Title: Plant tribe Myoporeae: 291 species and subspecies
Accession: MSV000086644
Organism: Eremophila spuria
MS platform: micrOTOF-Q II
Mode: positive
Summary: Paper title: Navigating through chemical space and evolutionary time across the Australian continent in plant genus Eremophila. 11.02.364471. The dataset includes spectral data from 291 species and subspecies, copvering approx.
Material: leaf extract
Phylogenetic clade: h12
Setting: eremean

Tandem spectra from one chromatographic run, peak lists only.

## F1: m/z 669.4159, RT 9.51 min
319.225/88
318.215/197
317.210/999
301.215/186
300.203/139
299.201/688
283.205/78
282.192/96
281.188/581
261.150/75
257.190/78
256.177/48
255.173/131
244.147/51
243.139/430
239.137/39
226.130/75
225.127/543
211.111/42
191.103/45
189.091/63
185.094/38
173.095/158
171.080/55
159.082/117
147.080/54
127.109/42
109.101/141

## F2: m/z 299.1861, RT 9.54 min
287.045/88
286.048/999
281.192/173
244.146/58
225.130/244
213.124/177
212.123/62
211.109/94
207.112/109
201.131/75
199.117/101
198.100/58
197.090/81
185.097/143
173.095/230
171.079/205
161.100/120
160.084/84
159.076/418
158.114/59
147.079/62
145.097/62
145.069/65
121.063/115
109.101/58
81.069/80
69.069/163
69.033/91

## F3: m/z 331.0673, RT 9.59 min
317.051/158
316.104/299
316.057/716
315.038/94
299.071/116
298.044/999
279.176/94
273.144/326
270.059/329
257.127/97
255.140/109
241.126/133
237.154/111
229.114/186
223.109/129
213.096/133
211.107/95
209.111/102
201.105/92
189.085/169
187.070/92
183.114/91
171.087/182
163.076/109
159.087/135
137.063/143
109.098/91
85.062/101

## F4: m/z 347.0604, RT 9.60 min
333.056/158
332.059/999
329.069/108
315.090/143
315.044/177
314.039/824
311.161/99
289.063/105
286.045/510
258.058/242
255.152/154
246.180/103
245.073/99
227.133/105
225.148/131
223.140/101
213.093/146
197.132/122
197.100/206
183.113/116
171.079/107
165.097/114
157.065/150
153.062/116
131.080/105
125.113/116
109.100/166
95.090/116

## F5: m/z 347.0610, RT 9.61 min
333.057/230
332.053/951
331.059/109
315.044/158
314.044/999
289.080/78
287.089/99
286.047/913
282.213/91
273.157/118
271.161/94
258.092/114
258.046/291
233.114/91
215.102/136
201.093/139
197.107/96
192.153/82
165.091/126
163.072/166
157.060/112
147.081/82
97.067/107
81.068/117

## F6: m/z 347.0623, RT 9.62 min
333.060/178
332.051/999
316.050/44
315.040/152
314.040/774
299.126/59
288.053/65
287.048/74
286.045/464
258.055/122
257.116/48
253.150/51
237.094/55
213.082/70
209.098/44
201.087/88
197.120/46
177.088/49
175.078/67
165.095/60
161.055/51
123.042/52
83.076/54

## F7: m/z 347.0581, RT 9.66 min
333.066/221
332.055/999
314.043/694
311.138/122
287.040/146
286.051/277
275.149/126
258.045/273
243.147/164
225.171/120
217.085/176
201.091/98
165.097/120
145.105/174
137.060/138
109.098/128
97.022/110
69.068/124

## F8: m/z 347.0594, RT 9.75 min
333.054/118
332.051/999
331.048/32
317.033/51
315.052/43
314.041/51
304.052/25
300.061/29
294.162/30
286.046/42
285.143/39
283.159/27
281.160/27
272.028/36
271.126/36
258.049/35
241.119/37
238.146/27
215.119/24
213.086/25
203.102/30
201.083/25
201.052/24
195.080/24
187.082/24
144.008/32
137.060/29
69.068/25

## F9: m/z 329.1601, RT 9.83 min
317.060/111
316.056/999
301.035/55
299.046/69
298.047/389
271.155/41
270.049/77
267.196/44
259.103/46
252.138/49
231.104/75
223.115/53
211.074/44
210.107/40
209.098/65
201.090/54
197.116/51
193.125/40
189.101/43
187.069/46
183.141/44
175.077/81
168.012/59
162.119/46
121.103/44
95.084/48
69.066/91
69.032/44

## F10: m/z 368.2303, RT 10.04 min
299.203/209
282.200/94
281.186/402
255.177/243
244.140/117
243.136/141
239.147/140
226.131/115
225.126/999
214.130/96
213.125/225
212.113/122
211.111/194
199.111/275
195.113/96
187.105/88
185.094/287
173.098/363
172.084/157
171.080/437
161.095/134
159.077/694
147.080/351
145.097/106
145.068/138
121.101/105
109.102/243
83.086/110

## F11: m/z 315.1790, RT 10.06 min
243.139/163
241.118/135
239.143/177
225.127/538
223.111/143
213.127/406
211.113/312
207.113/231
199.114/196
197.094/271
189.092/198
187.109/168
187.075/139
185.097/387
173.094/834
172.089/219
171.078/999
161.095/215
161.066/144
159.080/672
147.078/225
137.063/136
121.097/139
109.100/394
93.071/137
83.084/137
81.069/171
69.032/167

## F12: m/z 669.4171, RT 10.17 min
318.217/70
317.212/236
300.203/155
299.201/999
288.202/75
287.199/233
282.190/92
281.188/621
274.188/58
273.186/164
270.191/75
269.188/144
255.177/168
243.166/60
243.134/81
225.129/57
213.127/48
211.107/78
189.088/76
185.095/70
174.100/78
173.097/436
171.078/93
159.083/130
147.078/83
127.110/55
113.095/88
109.099/103

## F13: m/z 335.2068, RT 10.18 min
281.186/44
269.192/111
225.124/108
214.133/44
213.123/188
211.114/95
201.125/52
199.112/127
197.096/56
187.107/60
185.096/231
175.114/48
174.102/78
173.096/999
172.087/50
171.081/216
161.096/76
159.078/243
158.073/100
148.085/49
147.080/259
145.101/69
145.063/64
121.064/43
109.102/104
107.087/57
95.086/118
69.068/70

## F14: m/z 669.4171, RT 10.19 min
335.222/88
318.215/98
317.208/313
300.201/195
299.200/999
288.202/50
287.201/263
282.195/150
281.188/688
273.186/247
270.192/56
269.187/237
255.176/97
243.170/66
243.140/67
225.125/104
211.109/72
199.108/48
185.099/49
174.100/72
173.097/409
171.080/93
159.079/119
147.081/112
123.116/57
113.095/48
109.101/121
95.085/50

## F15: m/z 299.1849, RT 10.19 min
281.182/101
239.138/66
227.155/84
225.127/219
213.124/89
211.112/202
210.134/62
210.101/133
199.111/145
198.095/129
197.096/195
195.077/74
187.110/75
185.097/183
184.088/64
175.114/119
174.101/118
173.095/999
171.079/378
161.095/67
159.080/390
158.071/125
147.082/127
145.102/75
145.066/68
121.066/103
109.102/139
95.085/164

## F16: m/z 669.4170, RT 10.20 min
335.222/114
318.213/69
317.211/328
300.203/227
299.199/999
288.203/51
287.199/277
282.192/137
281.188/611
273.182/211
270.193/65
269.189/216
255.172/89
243.137/44
225.126/84
213.126/51
211.110/51
199.118/36
191.106/35
185.097/61
175.108/52
174.100/71
173.095/485
171.079/85
159.079/132
147.080/120
113.095/68
109.101/140

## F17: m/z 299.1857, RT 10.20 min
281.186/154
241.154/101
229.119/75
226.134/74
225.127/332
213.125/104
211.111/271
199.113/153
197.093/174
195.084/134
187.111/120
186.091/100
185.094/537
175.113/98
174.103/138
173.095/999
172.081/161
171.078/461
161.094/119
159.079/458
158.070/141
147.078/200
109.101/111
107.085/86
95.088/96
81.067/96
69.071/77
67.054/101

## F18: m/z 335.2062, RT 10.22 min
281.183/67
269.190/166
255.172/45
239.138/68
225.126/134
213.127/101
211.112/81
199.110/175
197.094/65
187.110/53
186.101/43
185.094/304
175.109/82
174.101/102
173.095/999
171.079/336
161.097/68
159.080/269
148.087/36
147.080/352
145.100/66
123.113/36
121.100/39
109.101/143
95.085/189
81.069/46
69.068/64
67.053/68

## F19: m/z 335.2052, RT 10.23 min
281.195/50
270.190/48
269.189/134
255.165/47
239.144/48
225.127/125
213.127/129
212.111/49
211.112/139
199.110/216
197.096/81
187.114/78
185.096/240
175.111/130
174.100/134
173.095/999
171.079/273
161.094/110
160.081/51
159.081/376
158.071/62
147.079/298
145.101/74
145.064/53
121.064/50
109.101/168
95.085/187
69.073/60

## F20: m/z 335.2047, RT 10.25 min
281.189/71
269.188/149
255.167/65
239.146/57
225.125/193
213.125/139
211.112/212
199.111/196
197.095/112
187.114/69
186.093/66
185.096/339
175.112/76
174.100/181
173.096/999
172.082/64
171.079/383
161.095/110
160.081/64
159.081/329
147.080/257
145.103/61
145.067/61
121.067/49
109.099/128
95.086/100
69.068/69
67.054/47

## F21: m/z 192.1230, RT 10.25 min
153.062/62
120.057/118
119.048/999
109.061/60
92.055/50
91.055/513
72.062/82

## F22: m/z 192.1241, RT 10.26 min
120.053/156
119.050/999
107.081/48
100.078/73
92.058/51
91.055/495
72.043/103

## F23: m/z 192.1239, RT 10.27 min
120.051/116
119.088/103
119.051/999
111.072/57
109.062/89
107.054/51
100.855/66
91.054/471
72.046/100

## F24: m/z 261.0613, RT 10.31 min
244.062/94
243.065/470
226.052/54
225.052/79
215.064/68
202.056/84
201.054/223
199.074/47
187.090/100
177.055/531
175.069/58
160.056/51
159.105/42
159.043/546
145.060/66
136.046/43
135.043/999
133.064/92
79.052/42
67.017/381

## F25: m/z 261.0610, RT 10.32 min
244.069/71
243.065/539
226.054/33
225.055/85
217.091/21
215.069/50
202.068/35
201.053/287
199.114/35
197.061/43
187.076/107
178.052/59
177.055/343
175.068/23
173.078/24
160.051/42
159.044/433
147.093/27
145.063/81
137.056/27
136.045/73
135.043/999
133.065/90
119.083/36
79.036/24
67.018/410

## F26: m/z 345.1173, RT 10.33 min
332.058/54
316.139/51
305.205/68
305.176/60
286.194/55
286.110/166
285.113/999
257.118/265
229.119/95
227.110/53
211.111/109
197.102/136
187.116/53
185.100/82
185.053/111
184.086/84
183.114/74
169.095/66
109.101/53
99.044/134

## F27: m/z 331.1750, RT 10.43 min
313.177/320
295.175/215
285.185/277
283.167/213
276.135/516
275.129/696
265.156/199
258.123/578
257.115/999
253.160/237
239.108/461
230.122/288
229.122/697
228.113/168
227.106/898
225.123/182
223.112/179
215.106/238
213.132/169
211.111/473
209.096/375
199.109/276
173.099/195
161.092/173
161.059/170
159.079/185
109.101/237
69.067/187

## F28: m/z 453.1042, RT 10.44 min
305.063/144
287.048/260
259.060/215
195.039/53
153.022/225
123.048/89
108.052/93
107.048/999

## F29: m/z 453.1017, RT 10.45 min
306.072/46
305.071/190
288.057/70
287.051/219
260.066/101
259.057/420
231.067/74
195.034/42
153.064/49
153.016/259
121.065/70
108.097/37
108.052/114
107.049/999

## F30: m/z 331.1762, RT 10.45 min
313.181/404
295.173/193
285.180/340
276.136/537
275.132/535
267.182/151
266.168/182
265.151/171
258.120/380
257.118/999
253.158/163
253.125/220
241.122/257
239.106/340
229.120/839
228.112/197
227.105/881
225.125/219
215.107/254
213.120/155
211.110/515
209.099/362
199.114/256
173.095/237
171.081/184
161.058/216
159.077/215
109.104/148
